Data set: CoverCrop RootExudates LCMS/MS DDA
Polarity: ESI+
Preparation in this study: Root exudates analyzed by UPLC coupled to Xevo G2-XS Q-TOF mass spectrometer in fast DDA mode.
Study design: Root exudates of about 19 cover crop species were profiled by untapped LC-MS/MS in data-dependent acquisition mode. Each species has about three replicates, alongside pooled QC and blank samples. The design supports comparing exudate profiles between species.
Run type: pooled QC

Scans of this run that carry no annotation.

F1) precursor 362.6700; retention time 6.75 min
224.206:3 224.196:3 165.063:4 147.079:7 147.065:10 146.060:100 136.078:10 131.055:4 130.053:7 130.047:8 129.067:3 120.090:2 120.083:12 119.068:3 118.075:8 118.065:37 117.059:4 91.062:3 91.053:5 84.042:3 72.080:18

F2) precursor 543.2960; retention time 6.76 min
531.455:8 526.371:13 525.337:14 517.065:10 510.419:8 472.325:12 448.037:18 446.192:9 443.321:11 439.372:8 427.258:7 351.673:7 341.249:12 334.166:10 318.214:7 309.178:8 293.227:8 275.096:9 265.177:8 253.202:8 252.191:8 251.215:7 249.115:7 235.109:7 224.201:90 147.077:11 147.065:24 146.066:65 146.057:100 130.051:8 129.065:11 118.066:8 114.093:8 105.072:8 100.110:10 72.082:9

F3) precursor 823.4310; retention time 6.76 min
823.434:100 807.504:1 807.479:2 806.875:1 806.492:5 806.409:2 805.404:2 781.513:1 774.856:1 725.556:2 693.531:1 687.394:1 659.505:2 639.920:2 581.243:2 558.700:1 557.260:3 557.240:3 556.260:4 556.239:11 551.211:1 516.066:1 513.469:2 486.232:1 468.263:2 437.218:1 425.255:2 420.858:2 417.157:1 393.175:1 293.153:1 250.186:1 239.185:2 222.184:2 140.086:1 92.083:1

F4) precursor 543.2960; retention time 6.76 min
543.295:92 534.390:9 527.274:16 525.316:9 502.218:10 484.235:8 473.308:10 454.339:18 443.306:11 442.811:22 436.734:8 424.333:8 423.823:8 361.305:14 352.269:7 346.159:8 340.273:13 324.152:8 304.165:7 300.098:8 292.116:7 277.157:13 252.203:25 237.111:17 230.048:7 224.212:10 224.202:30 224.025:11 219.037:7 196.177:8 147.074:16 147.063:7 146.061:100 129.065:9 107.093:14 72.084:10

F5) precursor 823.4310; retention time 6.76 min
823.439:100 814.855:3 814.756:3 814.538:3 807.498:3 807.434:5 806.501:5 806.473:9 805.453:5 805.417:6 788.372:4 788.335:3 787.411:4 761.385:3 725.408:2 699.322:4 679.806:3 653.340:4 647.018:3 643.254:4 623.294:3 601.380:3 594.176:3 557.236:10 556.260:9 556.243:16 552.688:3 538.952:3 437.204:4 421.166:5 412.264:4 322.215:7 322.171:3 316.119:3 308.037:2 229.098:3

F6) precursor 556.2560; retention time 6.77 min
539.263:22 528.287:9 474.249:9 456.953:10 437.212:16 412.224:25 411.225:100 411.183:13 410.177:47 393.221:8 393.198:7 392.167:11 382.178:16 364.171:9 337.152:21 311.180:9 310.177:19 263.099:22 248.111:11 247.108:64 247.095:9 245.091:7 235.142:10 230.112:10 230.007:10 229.099:44 219.118:18 219.105:8 147.121:20 147.112:46 146.062:84 136.073:7 130.086:14 129.104:76 118.070:14 84.080:11

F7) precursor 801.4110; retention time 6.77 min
801.416:100 784.431:1 783.167:1 779.284:1 758.325:1 742.405:1 731.797:1 728.358:1 683.161:1 674.323:1 674.300:1 673.335:4 673.313:2 664.964:1 664.731:1 656.168:1 653.352:1 608.288:1 589.297:1 563.358:1 553.237:1 552.250:6 531.600:1 527.236:1 483.856:1 471.161:1 437.199:2 437.182:3 313.214:1 274.130:1 188.106:1 116.075:1 116.071:2

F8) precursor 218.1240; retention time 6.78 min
211.046:3 204.127:4 203.134:3 201.044:3 189.128:5 177.094:5 159.123:4 155.024:3 152.086:3 150.091:3 149.078:3 148.082:3 146.112:4 144.107:5 142.015:3 136.977:3 136.080:8 134.080:6 133.104:11 133.097:4 132.101:5 131.090:8 131.078:3 131.053:7 130.080:5 121.101:6 116.068:4 115.053:4 100.983:4 93.070:4 93.062:3 92.066:4 92.055:12 91.055:100 79.055:4 77.042:3

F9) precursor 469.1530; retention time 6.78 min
452.305:20 451.241:23 429.189:38 410.295:26 408.224:15 403.651:32 398.314:17 395.085:30 380.703:20 353.189:15 346.787:16 335.264:27 322.248:21 306.140:14 299.200:16 297.845:18 281.137:35 268.212:24 266.216:21 266.207:16 265.236:42 229.175:18 225.108:20 217.192:14 217.179:16 211.093:17 207.061:34 149.024:100 136.093:16 134.094:20 131.084:18 122.028:20 114.091:50 100.113:17 97.104:15

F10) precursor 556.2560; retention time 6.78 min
539.267:14 528.281:10 485.790:8 453.711:15 451.994:9 451.327:8 437.221:20 412.237:8 412.221:17 411.223:100 411.174:8 411.049:9 410.182:13 392.166:13 382.171:12 376.160:8 365.155:11 364.163:17 310.176:35 292.169:8 247.123:13 247.108:43 237.129:16 236.103:9 229.098:41 224.109:11 219.110:15 209.127:8 147.112:47 146.061:91 136.087:14 136.077:19 130.089:26 129.102:32 120.079:8 84.080:9

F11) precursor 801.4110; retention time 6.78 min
801.419:100 784.324:1 783.417:1 778.373:1 771.338:2 757.343:1 707.101:1 700.384:2 674.327:3 673.336:3 673.314:4 629.216:1 625.408:2 625.304:1 599.401:1 589.231:1 582.679:1 580.319:1 553.264:2 553.236:1 553.221:1 552.250:14 551.315:1 535.193:1 473.197:2 438.189:3 437.202:1 437.187:5 420.060:1 410.197:1 336.133:1 289.219:1 278.159:1 146.064:1 146.053:1 116.068:1

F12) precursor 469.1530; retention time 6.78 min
462.862:17 452.188:15 451.315:15 451.246:16 410.289:13 348.185:15 302.270:20 281.136:51 276.724:15 275.172:29 268.217:21 267.131:46 267.112:14 266.220:16 265.109:29 257.170:14 244.141:22 238.160:13 231.130:21 225.115:31 223.090:16 211.100:14 211.093:28 210.157:25 210.144:13 207.063:24 199.099:14 191.150:13 189.130:16 167.061:13 155.130:19 152.146:16 149.022:100 133.090:17 114.064:16 100.112:27

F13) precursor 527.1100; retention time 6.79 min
510.328:10 506.716:11 504.873:13 493.310:10 492.393:16 467.327:14 463.254:10 457.263:9 455.114:16 449.133:12 428.233:10 428.184:16 392.299:11 383.151:16 373.681:13 357.256:9 356.228:9 355.244:18 331.073:11 326.813:12 291.201:9 289.150:10 266.118:16 266.106:30 265.107:100 248.068:10 237.203:9 220.117:10 214.116:10 212.159:15 207.067:16 161.104:9 149.031:10 149.022:32 135.093:19 130.074:14

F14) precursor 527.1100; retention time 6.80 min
517.867:8 509.325:17 502.411:7 468.253:10 468.199:8 455.137:20 449.228:7 444.307:11 430.340:8 412.713:9 391.098:9 384.712:9 373.203:9 366.238:8 365.279:9 365.121:11 355.235:22 349.175:14 342.117:9 326.123:7 297.257:7 284.167:7 282.186:7 265.107:100 249.094:7 226.202:16 222.155:9 207.110:8 207.068:27 203.153:10 166.123:8 137.065:12 133.107:11 128.067:8 100.111:12 97.107:8

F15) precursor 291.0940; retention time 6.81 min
259.060:7 246.059:3 245.117:3 245.085:3 236.143:2 235.142:3 234.125:2 187.112:3 185.105:6 185.094:6 180.147:4 173.070:10 173.060:21 171.078:3 145.068:3 129.075:4 126.050:3 112.052:3 109.069:2 106.043:5 106.037:4 105.034:100 77.044:3 77.036:3

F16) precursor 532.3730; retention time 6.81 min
524.795:47 504.274:37 473.221:34 472.246:46 459.181:52 447.195:50 434.313:70 418.058:40 403.830:40 395.268:35 362.264:50 362.199:60 352.795:34 347.303:49 346.095:38 345.074:35 332.254:77 331.157:35 326.230:55 311.241:42 310.237:34 295.142:86 286.191:42 285.162:44 266.213:68 265.112:55 262.223:53 243.166:82 240.200:34 228.159:52 210.159:63 204.107:38 198.153:52 131.053:40 114.092:100 81.076:37

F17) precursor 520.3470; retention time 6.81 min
502.364:89 502.273:42 475.225:38 470.843:29 458.168:39 455.292:30 449.222:43 440.069:39 438.238:32 433.271:43 410.206:50 395.232:35 392.314:81 388.155:32 381.082:36 380.126:31 376.158:39 372.180:42 372.050:31 312.192:30 299.063:32 281.108:40 279.093:51 265.109:42 254.134:32 253.082:56 228.095:32 220.084:36 207.068:100 193.098:29 187.143:33 179.107:51 179.070:28 145.069:31 142.040:30 124.041:29

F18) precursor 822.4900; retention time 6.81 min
822.481:100 806.504:35 806.466:45 805.472:82 805.413:56 805.313:15 804.452:16 787.399:23 759.102:19 744.339:17 741.029:15 709.687:17 679.299:22 581.287:16 579.347:15 576.233:16 563.577:18 557.257:21 556.252:23 556.231:39 513.284:19 510.484:25 488.271:24 476.071:19 444.297:20 395.239:14 358.203:19 347.156:23 328.231:18 309.190:15 266.182:35 221.136:18 195.184:16 195.145:22 99.047:24

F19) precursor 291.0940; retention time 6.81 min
276.055:7 262.180:3 259.066:10 248.164:2 246.187:2 245.202:3 243.131:3 235.141:3 233.021:3 221.096:6 210.142:3 209.135:8 209.092:2 203.105:4 201.126:2 188.974:2 186.099:3 185.100:20 173.075:5 173.061:34 161.093:5 157.106:3 149.103:3 147.044:5 145.065:5 143.088:4 135.078:3 133.100:2 129.077:5 121.067:6 118.074:3 105.074:2 105.068:5 105.034:100 85.065:3 67.984:3

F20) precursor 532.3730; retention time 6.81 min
504.291:100 504.258:37 494.288:42 459.866:51 445.137:40 431.229:81 414.233:38 398.314:43 395.333:45 376.215:40 357.201:33 351.090:47 348.307:48 346.233:33 342.140:67 311.162:32 297.239:68 282.229:37 279.210:44 279.131:34 278.182:32 269.225:69 268.724:37 267.159:48 266.112:54 265.112:87 234.186:39 228.166:39 208.185:45 207.187:80 203.085:42 184.185:59 149.022:40 148.039:47 138.098:51 129.054:43

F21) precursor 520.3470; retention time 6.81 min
512.562:33 502.693:44 498.281:33 490.247:31 481.090:38 468.081:33 463.870:44 458.299:68 458.257:34 448.242:29 441.214:29 439.737:41 433.222:28 409.274:54 403.212:29 398.103:28 393.680:29 393.662:37 366.228:74 363.173:58 359.164:31 353.301:29 349.200:28 307.186:54 306.105:28 282.162:75 280.168:36 261.134:44 261.113:40 236.133:33 207.066:100 196.178:49 181.135:30 157.106:29 150.032:37 138.092:39

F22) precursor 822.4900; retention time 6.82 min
822.493:58 807.600:17 806.492:28 805.516:19 805.477:100 805.439:18 706.177:14 698.366:13 671.836:14 662.338:14 657.506:12 639.490:21 632.225:12 630.371:22 607.092:12 558.160:16 556.234:41 554.226:12 525.261:31 523.238:13 520.294:14 504.256:16 425.252:20 425.136:12 423.226:16 418.200:21 392.162:12 384.250:12 275.191:20 275.182:16 227.151:14 133.085:39 131.071:19 113.104:13 99.043:18 87.058:19

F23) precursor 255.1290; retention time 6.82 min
241.183:35 240.174:40 239.164:10 238.165:11 227.175:40 227.166:64 226.160:27 225.147:21 213.150:36 212.148:50 212.133:15 199.137:25 195.139:26 184.116:16 167.150:18 167.140:11 151.150:34 149.140:68 149.129:36 139.081:45 137.098:35 135.125:10 134.113:13 133.107:11 133.101:11 125.095:23 123.122:24 119.086:11 111.084:19 111.077:14 109.102:100 107.090:18 107.085:26 106.081:11 95.087:12 79.058:10

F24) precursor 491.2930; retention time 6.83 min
474.360:16 474.290:15 473.231:19 453.658:10 415.921:11 404.160:18 392.181:17 388.292:19 376.224:10 375.283:16 369.128:9 364.085:21 343.178:10 335.169:9 326.181:12 320.262:100 293.139:10 291.153:9 289.144:13 273.083:13 265.123:11 263.124:16 251.089:12 250.107:12 224.070:18 219.108:10 200.166:10 197.090:10 180.146:12 162.128:10 161.104:12 152.152:17 150.027:18 130.088:14 130.043:34 112.038:9

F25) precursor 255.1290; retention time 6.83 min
241.182:73 240.173:74 227.183:15 227.164:48 226.160:49 225.145:50 213.163:19 213.153:25 212.160:21 212.147:42 212.137:33 211.135:12 208.119:15 199.138:19 198.130:27 185.120:14 184.110:13 167.142:48 151.148:31 149.132:69 139.073:14 137.106:16 137.097:38 135.084:31 133.100:16 131.094:18 125.095:21 123.118:29 119.086:21 111.084:23 109.109:28 109.102:100 107.089:12 105.070:18 95.090:22 93.073:25

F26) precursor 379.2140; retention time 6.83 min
379.218:100 350.282:30 339.166:38 323.087:46 306.139:35 305.102:35 301.176:38 298.220:32 297.167:46 296.087:24 293.159:49 293.102:36 281.155:35 280.166:28 279.162:24 277.998:25 275.164:29 271.127:38 257.117:43 227.141:39 224.060:64 223.074:40 207.187:25 206.127:27 201.095:26 200.151:25 197.096:41 197.057:44 195.107:29 193.092:55 147.114:23 138.092:25 131.082:30 128.074:24 109.064:23 95.085:24

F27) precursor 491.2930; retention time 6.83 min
474.230:22 468.834:12 456.339:11 451.240:19 451.174:12 447.082:10 446.233:11 432.252:11 429.248:11 402.165:9 402.120:10 398.139:9 397.128:22 379.358:10 377.160:16 368.770:17 335.208:13 322.682:9 322.178:16 321.257:14 320.288:9 320.263:100 315.233:17 311.717:13 296.806:16 265.237:12 250.031:10 240.165:12 229.111:9 220.139:11 210.148:14 167.060:11 163.124:17 151.121:11 149.023:17 114.088:14

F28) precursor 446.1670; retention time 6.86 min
428.212:3 385.207:2 365.111:2 337.222:5 331.096:3 317.132:3 312.115:2 265.107:3 208.127:3 165.057:3 153.106:3 152.067:2 149.023:2 147.065:2 146.060:12 121.089:3 120.081:100 103.056:14 91.054:4

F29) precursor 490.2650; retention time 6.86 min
490.266:10 450.830:12 431.280:7 431.254:23 429.334:10 427.837:7 413.202:10 396.089:12 373.132:9 349.119:10 346.973:7 326.827:7 318.249:11 309.266:7 305.127:9 265.155:17 265.117:12 260.182:9 247.098:13 240.139:6 235.172:8 226.183:15 218.109:7 217.133:9 217.098:12 208.095:8 208.068:8 197.146:6 191.120:8 189.085:8 186.107:10 156.029:9 146.063:44 146.048:8 120.082:100 103.052:7

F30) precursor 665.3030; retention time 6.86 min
648.434:6 647.370:4 647.300:3 644.176:3 631.182:3 624.947:4 604.447:4 590.824:3 580.400:4 570.864:3 568.244:4 554.274:3 501.661:4 488.858:7 484.241:7 481.266:4 467.240:4 449.176:3 428.187:4 396.115:3 383.198:13 383.152:4 371.158:3 315.116:3 315.082:3 245.121:4 238.147:30 238.137:8 236.220:11 211.163:4 211.153:19 210.148:100 163.117:3 120.082:3 110.064:13 110.059:15

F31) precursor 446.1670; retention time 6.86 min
446.171:4 404.878:6 361.210:3 355.075:4 345.198:3 330.208:4 329.126:3 319.075:3 311.110:5 305.259:4 297.045:6 265.120:3 265.107:4 257.097:7 254.210:5 247.109:11 207.067:8 192.167:3 189.021:4 168.940:3 152.113:7 152.103:4 151.075:3 151.046:3 149.023:9 147.117:3 146.059:20 124.114:4 121.084:15 120.088:31 120.080:100 118.071:6 108.046:3 103.058:6 103.054:4 92.058:3

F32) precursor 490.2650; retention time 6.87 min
473.239:9 449.223:20 446.241:14 443.875:11 433.148:10 432.092:12 417.862:37 410.190:21 398.225:11 392.142:14 386.262:11 363.727:10 359.209:11 350.087:14 321.216:13 308.148:10 304.116:12 298.134:10 275.101:28 265.121:14 247.104:14 226.187:10 217.133:22 208.100:10 207.061:23 174.099:9 149.029:11 147.059:13 146.068:24 146.059:38 135.079:20 120.080:100 118.063:14 103.059:10 103.051:9 101.064:19

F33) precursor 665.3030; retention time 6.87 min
665.303:24 656.480:4 649.291:6 647.314:7 635.401:7 629.363:4 626.337:4 624.191:4 619.309:4 619.186:4 606.368:4 598.941:6 574.732:6 572.230:4 533.822:4 533.760:4 505.756:5 497.244:5 482.350:4 476.312:4 446.260:9 414.146:8 397.192:5 383.192:5 372.321:7 365.108:4 303.709:4 277.163:4 265.111:7 245.190:5 238.145:24 211.147:6 210.150:100 184.078:7 110.060:11

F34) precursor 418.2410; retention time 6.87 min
400.278:9 400.209:6 400.183:10 375.257:8 359.249:6 359.237:11 358.259:12 358.236:100 357.261:5 341.686:6 334.208:5 318.136:6 315.175:4 312.156:5 279.215:9 274.166:7 244.165:5 242.064:5 228.170:8 226.199:5 223.061:5 210.145:9 209.082:5 203.182:5 196.179:10 184.146:7 163.034:6 162.051:4 149.022:5 143.095:5 137.136:4 121.037:9 118.092:5 114.091:26 108.059:5 98.095:7

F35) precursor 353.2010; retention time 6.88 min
335.227:21 314.172:21 313.104:22 297.040:100 293.206:29 293.083:20 282.226:16 275.208:24 271.188:18 265.167:29 256.262:19 255.061:21 252.873:17 239.159:15 235.153:33 222.193:19 217.081:31 207.075:20 193.053:17 174.141:15 167.106:29 159.123:16 153.059:14 148.125:22 147.121:26 135.082:17 134.105:23 131.085:21 126.102:17 114.093:14 112.114:29 109.103:29 109.070:14 107.087:16 105.073:18 67.061:20

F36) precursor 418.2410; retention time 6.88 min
376.277:16 363.093:6 360.198:5 359.242:21 359.209:6 358.238:100 329.209:5 327.280:5 325.176:6 313.142:7 297.258:5 276.738:6 268.156:5 257.197:5 254.209:6 244.060:11 243.166:7 231.100:6 230.239:7 227.152:5 223.112:6 209.158:6 207.071:9 203.147:7 196.168:6 175.151:5 173.066:9 166.124:13 162.124:9 155.134:12 141.122:10 121.106:5 119.087:12 114.091:24 109.064:9 97.068:7

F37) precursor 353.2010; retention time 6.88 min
335.223:16 313.152:12 313.103:14 310.126:14 307.186:21 303.211:33 297.039:100 293.191:11 293.164:18 292.222:19 275.204:62 272.158:30 255.080:17 254.136:12 252.880:11 251.136:13 225.103:12 215.145:11 213.066:14 210.890:19 210.123:23 207.108:12 203.075:11 189.057:18 187.133:16 173.089:15 169.113:29 167.103:11 164.151:34 158.153:12 149.021:78 139.081:18 125.096:11 121.035:21 105.068:18 103.057:11

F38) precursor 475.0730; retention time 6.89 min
458.257:10 458.189:7 457.226:7 428.249:8 418.062:21 417.059:100 400.228:8 399.054:7 393.795:11 393.280:9 373.080:10 359.020:56 353.002:9 309.255:9 304.260:7 301.194:15 293.748:7 269.050:26 269.036:12 265.121:18 265.106:32 252.036:11 251.029:13 251.019:9 231.130:12 229.048:87 213.206:9 210.999:8 210.155:17 207.072:26 176.045:9 171.002:17 164.122:13 155.136:12 148.118:9 89.061:9

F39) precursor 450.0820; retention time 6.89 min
433.230:5 415.115:13 412.053:10 411.066:8 411.041:24 395.165:6 394.035:6 379.194:6 357.087:11 355.084:19 354.005:24 353.000:100 334.234:5 309.148:7 306.165:5 299.185:10 297.042:24 277.075:5 265.108:5 261.188:5 260.110:5 242.143:6 222.995:9 209.071:5 208.070:15 207.070:45 207.058:9 204.983:24 199.008:6 187.104:14 171.067:8 151.109:6 151.027:6 150.025:7 149.024:98 101.112:6

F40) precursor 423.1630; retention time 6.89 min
379.240:6 363.205:3 342.130:4 341.189:3 341.170:4 334.248:3 318.187:4 313.097:3 307.142:3 299.127:4 299.113:7 299.099:9 298.122:23 298.103:100 295.234:4 287.073:5 283.204:3 272.234:3 271.069:10 265.162:8 256.033:6 218.139:4 215.190:5 207.068:4 204.187:4 203.189:4 192.107:4 189.062:3 147.116:3 141.106:4 134.049:7 130.053:5 120.084:6 113.110:3 95.088:3 86.105:7
